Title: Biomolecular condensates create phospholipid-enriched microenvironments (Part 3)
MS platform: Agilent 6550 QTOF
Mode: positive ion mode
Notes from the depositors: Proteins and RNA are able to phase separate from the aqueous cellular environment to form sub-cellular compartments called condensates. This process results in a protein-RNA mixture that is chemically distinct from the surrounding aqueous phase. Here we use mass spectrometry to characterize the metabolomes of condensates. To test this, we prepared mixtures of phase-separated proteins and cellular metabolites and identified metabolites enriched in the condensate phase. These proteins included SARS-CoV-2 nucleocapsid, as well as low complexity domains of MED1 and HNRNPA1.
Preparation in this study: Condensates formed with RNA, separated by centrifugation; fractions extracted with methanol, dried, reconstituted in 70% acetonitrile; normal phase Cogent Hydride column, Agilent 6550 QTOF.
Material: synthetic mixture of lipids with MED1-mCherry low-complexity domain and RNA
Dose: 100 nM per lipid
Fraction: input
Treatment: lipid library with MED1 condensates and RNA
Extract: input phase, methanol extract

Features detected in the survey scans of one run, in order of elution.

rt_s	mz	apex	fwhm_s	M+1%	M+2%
883	323.135	3.1e4	315	-	-
884	147.113	2.3e4	13	-	-
902	371.075	3.7e4	283	-	-
906	261.108	2.2e4	121	-	-
914	365.167	1.5e4	6	-	-
936	306.130	2.9e4	123	-	-
937	279.160	1.5e4	8	-	-
941	310.122	3.3e4	117	-	-
945	131.082	2.4e4	58	-	-
947	119.082	2.7e4	15	-	-
980	629.153	3.5e4	55	26	-
984	291.265	8.2e3	35	-	-
986	943.225	7.6e3	15	-	-
989	267.158	6.5e3	9	-	-
992	227.159	6.2e3	13	-	-
997	185.165	3.4e4	45	-	-
997	277.252	7.5e3	15	-	-
998	328.212	6.1e3	9	-	-
999	407.073	1.1e4	42	-	-
1002	177.088	7.9e3	48	-	-
1007	651.135	2.6e4	80	-	-
1007	412.281	1.4e4	58	-	-
1011	379.183	1.3e4	37	-	-
1012	328.112	1.6e4	61	-	-
1013	652.138	6.6e3	53	-	-
1014	227.160	6.6e3	49	-	-
1014	987.188	5.3e3	29	-	-
1018	173.091	7.3e3	83	-	-
1018	313.199	5.6e3	13	-	-
1019	323.185	6.7e3	71	-	-
1019	299.227	4.7e3	7	-	-
1020	673.116	2.2e4	143	28	-
1020	665.150	5.2e3	105	-	-
1020	1009.170	4.4e3	30	-	-
1024	194.118	4.2e3	55	-	-
1025	299.256	4.4e3	37	-	-
1025	129.066	3.8e3	27	-	-
1027	747.479	5.8e3	103	-	-
1027	413.335	3.3e3	54	-	-
1028	368.255	3.8e4	199	-	-
1028	309.041	1.2e4	82	-	-
1028	119.085	8.9e3	57	-	-
1028	537.023	2.8e3	7	-	-
1029	261.144	2.9e3	9	-	-
1030	341.276	4.7e3	16	-	-
1031	247.226	4.0e3	14	-	-
1031	210.121	3.9e3	84	-	-
1031	340.215	3.8e3	45	-	-
1031	643.346	3.4e3	19	-	-
1031	232.156	3.0e3	9	-	-
1031	314.239	2.5e3	18	-	-
1031	233.189	2.3e3	8	-	-
1031	296.107	2.3e3	10	-	-
1032	357.273	4.3e3	93	-	-
1032	355.224	3.7e3	27	-	-
1032	400.254	2.9e3	26	-	-
1032	309.279	2.6e3	4	-	-
1033	279.202	1.5e4	203	-	-
1033	199.170	5.2e3	60	-	-
1033	385.303	4.4e3	91	-	-
1033	257.210	3.3e3	90	-	-
1033	203.144	2.3e3	5	-	-
1033	236.134	2.1e3	9	-	-
1034	473.265	1.0e4	152	-	-
1034	207.100	3.3e3	86	-	-
1034	275.236	3.1e3	14	-	-
1034	401.300	2.7e3	6	-	-
1034	199.133	2.6e3	23	-	-
1034	253.105	2.4e3	6	-	-
1034	323.150	2.1e3	11	-	-
1035	305.271	1.9e3	8	-	-
1036	307.300	8.1e3	17	-	-
1036	253.216	3.2e3	86	-	-
1036	401.210	2.8e3	13	-	-
1036	245.185	2.4e3	12	-	-
1036	285.134	2.1e3	6	-	-
1037	359.184	5.2e3	30	-	-
1037	285.241	4.7e3	51	-	-
1037	397.342	2.8e3	20	-	-
1037	397.267	2.3e3	8	-	-
1037	208.134	2.1e3	14	-	-
1037	382.242	2.0e3	12	-	-
1037	328.285	1.8e3	9	-	-
1037	372.319	1.8e3	6	-	-
1037	322.317	1.6e3	8	-	-
1038	247.222	3.9e3	18	-	-
1038	748.483	3.1e3	36	-	-
1038	270.212	2.7e3	24	-	-
1038	415.316	2.1e3	16	-	-
1039	386.261	3.0e3	24	-	-
1039	399.321	3.0e3	4	-	-
1039	319.187	2.2e3	12	-	-
1040	257.178	4.6e3	23	-	-
1040	345.277	2.6e3	7	-	-
1040	365.257	2.5e3	21	-	-
1040	411.357	2.4e3	16	-	-
1040	341.307	2.3e3	9	-	-
1040	292.275	2.2e3	13	-	-
1041	287.235	4.1e3	23	-	-
1041	275.166	3.2e3	19	-	-
1041	271.200	3.2e3	13	-	-
1041	537.023	2.1e3	10	-	-
1042	335.181	1.0e4	54	-	-
1042	287.232	3.4e3	7	-	-
1042	280.207	2.9e3	36	-	-
1042	155.107	2.5e3	21	-	-
1042	250.186	1.9e3	12	-	-
1042	175.112	1.8e3	7	-	-
1042	285.171	6.9e3	88	-	-
1042	60.044	5.5e3	104	-	-
1042	355.294	5.1e3	31	-	-
1042	399.318	3.4e3	74	-	-
1042	185.119	2.5e3	8	-	-
1044	278.145	2.9e3	18	-	-
1044	385.340	2.8e3	33	-	-
1044	129.102	2.6e3	17	-	-
1044	309.279	2.4e3	10	-	-
1044	401.301	1.9e3	13	-	-
1044	1062.081	1.8e3	13	-	-
1045	344.014	1.0e4	42	-	-
1045	704.046	7.1e3	44	-	-
1045	303.157	3.9e3	33	-	-
1045	638.100	3.2e3	37	-	-
1045	243.169	2.4e3	7	-	-
1045	285.108	2.3e3	11	-	-
1045	401.263	2.0e3	14	-	-
1046	109.101	2.9e3	28	-	-
1046	286.239	2.2e3	61	-	-
1047	347.013	2.2e4	41	22	-
1047	365.996	5.3e3	38	-	-
1047	259.163	3.2e3	14	-	-
1047	727.030	2.7e3	31	-	-
1047	314.243	2.5e3	8	-	-
1047	1040.099	2.1e3	19	-	-
1047	270.172	2.1e3	17	-	-
1047	397.269	1.7e3	10	-	-
1047	235.132	6.9e3	49	-	-
1047	341.274	4.6e3	24	-	-
1047	287.197	4.5e3	93	-	-
1047	181.123	2.6e3	18	-	-
1048	682.064	5.6e3	46	-	-
1048	301.213	4.0e3	9	-	-
1048	354.240	3.3e3	30	-	-
1048	387.253	2.0e3	6	-	-
1048	266.181	1.9e3	19	-	-
1049	660.082	4.3e3	39	-	-
1049	313.145	3.8e3	25	-	-
1049	219.103	3.1e3	7	-	-
1049	308.301	2.3e3	18	-	-
1049	175.112	2.1e3	7	-	-
1049	207.138	2.1e3	18	-	-
1050	748.010	6.6e3	41	32	-
1050	769.992	3.7e3	49	-	-
1050	215.164	2.7e3	16	-	-
1050	201.112	2.5e3	57	-	-
1050	305.269	2.0e3	8	-	-
1050	455.313	1.8e3	10	-	-
1051	302.020	6.3e3	36	-	-
1051	309.171	6.0e3	24	-	-
1051	278.264	2.5e3	38	-	-
1051	357.237	2.4e3	25	-	-
1051	356.316	1.7e3	7	-	-
1052	324.002	4.4e3	40	-	-
1052	387.978	4.1e3	37	-	-
1052	385.132	3.2e3	40	-	-
1052	115.040	2.0e3	22	-	-
1052	375.286	1.8e3	9	-	-
1053	389.974	4.5e4	44	-	-
1053	507.943	9.7e3	42	-	-
1053	471.977	3.4e3	37	-	-
1053	275.169	3.1e3	16	-	-
1053	331.261	2.2e3	21	-	-
1053	377.302	1.9e3	10	-	-
1054	299.223	6.9e3	19	-	-
1054	167.079	5.7e3	97	-	-
1054	474.268	3.1e3	87	-	-
1054	289.104	3.1e3	19	-	-
1054	675.467	2.6e3	52	-	-
1054	259.166	2.6e3	4	-	-
1054	451.317	2.4e3	30	-	-
1054	339.173	2.4e3	6	-	-
1055	726.028	8.1e3	47	-	-
1055	317.057	5.9e3	17	-	-
1055	281.137	5.3e3	98	-	-
1055	341.241	3.4e3	15	-	-
1055	328.254	2.9e3	27	-	-
1055	148.999	2.8e3	28	-	-
1055	529.925	2.8e3	35	-	-
1055	171.102	2.2e3	18	-	-
1055	296.107	1.8e3	15	-	-
1056	390.977	6.9e3	42	30	-
1056	253.109	3.1e3	14	-	-
1056	705.048	2.6e3	30	-	-
1056	300.221	2.3e3	18	-	-
1056	382.885	2.0e3	13	-	-
1057	227.157	4.7e3	8	-	-
1057	369.997	3.0e3	37	-	-
1057	354.236	2.9e3	4	-	-
1057	404.011	2.5e3	25	-	-
1057	382.242	2.3e3	15	-	-
1057	155.107	2.3e3	11	-	-
1058	363.286	2.9e3	54	-	-
1058	215.164	2.8e3	5	-	-
1058	300.255	2.6e3	19	-	-
1058	340.082	2.3e3	23	-	-
1058	353.082	2.2e3	12	-	-
1059	238.143	3.9e3	27	-	-
1060	299.227	6.7e3	15	-	-
1060	276.161	2.5e3	9	-	-
1060	264.244	2.5e3	21	-	-
1060	370.171	1.8e3	6	-	-
1061	273.218	3.4e3	37	-	-
1061	197.080	2.3e3	22	-	-
1062	344.226	2.7e3	10	-	-
1062	254.982	2.4e3	31	-	-
1063	133.097	1.7e4	26	-	-
1063	396.045	2.5e3	32	-	-
1063	275.199	2.4e3	11	-	-
1063	199.134	2.2e3	12	-	-
1064	261.111	1.0e4	109	-	-
1064	366.998	6.1e3	37	-	-
1064	289.246	3.9e3	26	-	-
1064	290.146	2.6e3	11	-	-
1064	239.089	2.3e3	7	-	-
1064	212.175	1.9e3	19	-	-
1065	332.185	1.3e4	122	-	-
1065	433.005	9.9e3	44	-	-
1065	339.220	3.4e3	9	-	-
1065	345.238	3.1e3	84	-	-
1065	211.170	2.4e3	6	-	-
1066	259.195	3.5e3	9	-	-
1066	256.998	2.3e3	14	-	-
1066	355.322	2.1e3	15	-	-
1067	284.993	1.1e4	60	-	-
1067	295.152	5.2e3	8	-	-
1067	88.978	5.2e3	69	-	-
1067	696.101	4.8e3	99	-	-
1067	273.180	3.8e3	58	-	-
1067	321.165	2.9e3	5	-	-
1067	328.257	2.9e3	7	-	-
1067	479.163	2.7e3	8	-	-
1067	493.039	2.5e3	51	-	-
1067	252.163	2.1e3	10	-	-
1067	207.136	2.0e3	17	-	-
1067	360.906	2.0e3	8	-	-
1068	381.026	4.4e4	85	-	-
1068	177.014	2.0e4	93	-	-
1068	270.002	1.3e4	58	-	-
1068	285.206	1.3e4	112	-	-
1068	159.001	9.0e3	61	-	-
1068	120.987	7.8e3	76	-	-
1068	148.116	3.8e3	28	-	-
1068	219.103	3.2e3	25	-	-
1068	222.962	3.2e3	65	-	-
1068	361.047	2.9e3	80	-	-
1068	230.176	2.1e3	11	-	-
1068	292.278	2.1e3	14	-	-
1068	205.046	2.0e3	18	-	-
1069	128.954	8.1e3	69	-	-
1069	62.981	6.4e3	61	-	-
1069	477.045	6.2e3	47	-	-
1069	479.024	6.0e3	64	-	-
1069	249.145	5.6e3	97	-	-
1069	349.162	3.1e3	9	-	-
1069	331.260	2.4e3	10	-	-
1070	231.061	1.5e4	94	-	-
1070	153.063	7.1e3	100	-	-
1070	240.918	6.2e3	66	-	-
1070	301.213	6.1e3	43	-	-
1070	273.215	3.4e3	7	-	-
1070	266.915	2.5e3	24	-	-
1071	338.065	2.5e4	131	23	-
1071	403.008	1.7e4	69	-	-
1071	187.999	1.3e4	64	-	-
1071	281.173	8.4e3	114	-	-
1071	219.936	3.3e3	63	-	-
1071	292.960	3.1e3	47	-	-
1071	463.168	2.8e3	46	-	-
1071	323.007	2.6e3	25	-	-
1071	243.166	2.2e3	14	-	-
1072	351.002	2.5e4	52	13	-
1072	226.988	1.6e4	60	-	-
1072	76.997	1.3e4	81	-	-
1072	289.141	1.0e4	104	-	-
1072	233.078	8.3e3	96	-	-
1072	457.042	5.4e3	70	-	-
1072	426.292	5.3e3	84	-	-
1072	449.000	3.3e3	35	-	-
1072	271.003	3.1e3	48	-	-
1072	285.107	3.0e3	23	-	-
1072	245.079	2.9e3	24	-	-
1072	198.984	2.9e3	68	-	-
1072	341.020	2.8e3	58	-	-
1072	199.134	2.4e3	16	-	-
1072	102.055	2.2e3	9	-	-
1072	260.163	2.2e3	13	-	-
1073	147.113	4.4e4	28	-	-
1073	316.161	2.0e4	111	-	-
1073	352.081	1.0e4	117	-	-
1073	485.011	5.4e3	51	-	-
1073	299.256	3.5e3	14	-	-
1073	515.007	3.0e3	40	-	-
1074	360.046	1.4e4	101	-	-
1074	343.224	7.6e3	36	-	-
1074	184.968	6.0e3	71	-	-
1074	501.005	5.4e3	59	-	-
1074	783.026	5.4e3	72	-	-
1074	154.975	5.4e3	72	-	-
1074	144.985	4.9e3	58	-	-
1074	229.144	4.0e3	91	-	-
1074	65.018	3.0e3	66	-	-
1074	309.279	2.2e3	26	-	-
1075	382.028	7.1e3	75	-	-
1075	287.234	4.6e3	33	-	-
1075	323.218	3.8e3	90	-	-
1075	718.082	3.5e3	84	-	-
1075	354.238	3.0e3	16	-	-
1075	371.194	2.5e3	12	-	-
1075	344.222	2.4e3	5	-	-
1075	382.242	2.2e3	12	-	-
1075	257.074	1.7e3	4	-	-
1076	263.163	4.3e3	82	-	-
1076	189.000	2.8e3	55	-	-
1076	202.991	2.8e3	24	-	-
1076	404.922	2.8e3	39	-	-
1076	215.164	2.7e3	11	-	-
1076	469.078	2.6e3	50	-	-
1076	256.998	2.2e3	9	-	-
1076	326.937	2.2e3	20	-	-
1077	761.044	6.8e3	81	-	-
1077	355.293	4.9e3	70	-	-
1077	369.312	3.9e3	7	-	-
1077	319.261	3.4e3	83	-	-
1077	238.146	2.9e3	7	-	-
1077	385.132	2.5e3	27	-	-
1077	370.171	2.5e3	14	-	-
1077	636.940	2.1e3	8	-	-
1078	241.004	1.7e4	57	-	-
1078	395.042	1.4e4	76	-	-
1078	739.062	1.0e4	106	30	-
1078	463.029	4.4e3	63	-	-
1078	455.062	3.8e3	65	-	-
1078	109.101	2.9e3	24	-	-
1078	382.886	2.7e3	29	-	-
1078	559.048	2.6e3	35	-	-
1078	336.187	2.3e3	10	-	-
1078	353.170	2.3e3	7	-	-
1079	381.165	1.5e4	89	-	-
1079	299.225	7.4e3	13	-	-
1079	232.952	6.5e3	82	-	-
1079	387.075	6.2e3	84	-	-
1079	235.203	3.2e3	39	-	-
1079	471.057	3.0e3	69	-	-
1079	377.215	2.0e3	12	-	-
1080	373.060	3.8e4	91	15	-
1080	429.186	6.9e3	78	-	-
1080	437.153	5.4e3	63	-	-
1080	259.017	4.8e3	74	-	-
1080	300.939	4.2e3	61	-	-
1081	355.150	1.9e4	91	-	-
1081	305.246	4.4e3	79	-	-
1081	271.197	3.2e3	48	-	-
1081	344.225	3.0e3	31	-	-
1081	321.203	2.9e3	13	-	-
1081	451.316	2.8e3	50	-	-
1081	123.081	2.6e3	43	-	-
1081	199.096	1.9e3	6	-	-
1082	248.134	1.9e4	111	-	-
1082	81.031	1.2e4	102	-	-
1082	105.996	1.1e4	63	-	-
1082	382.169	4.0e3	83	-	-
1082	288.158	3.7e3	65	-	-
1082	364.182	3.2e3	84	-	-
1082	356.318	2.4e3	18	-	-
1082	451.230	2.2e3	26	-	-
1083	218.937	2.4e4	88	-	-
1083	425.289	1.7e4	113	-	-
1083	300.166	1.7e4	114	-	-
1083	313.236	1.3e4	154	-	-
1083	251.127	6.3e3	106	-	-
1083	313.064	5.1e3	67	-	-
1083	304.965	3.5e3	56	-	-
1083	289.244	3.2e3	8	-	-
1083	102.055	2.3e3	7	-	-
1083	182.079	2.1e3	8	-	-
1084	140.068	7.3e3	61	-	-
1084	302.147	7.2e3	111	-	-
1084	709.114	5.2e3	96	-	-
1084	217.105	4.4e3	93	-	-
1084	576.973	4.3e3	75	-	-
1084	313.274	3.6e3	17	-	-
1084	241.143	2.7e3	8	-	-
1084	775.059	2.5e3	31	-	-
1084	353.082	2.4e3	17	-	-
1084	182.970	2.0e3	19	-	-
1084	331.261	1.8e3	11	-	-
1085	275.166	4.2e3	69	-	-
1085	148.998	2.3e3	12	-	-
1085	210.156	1.9e3	6	-	-
1086	695.098	1.5e4	137	-	-
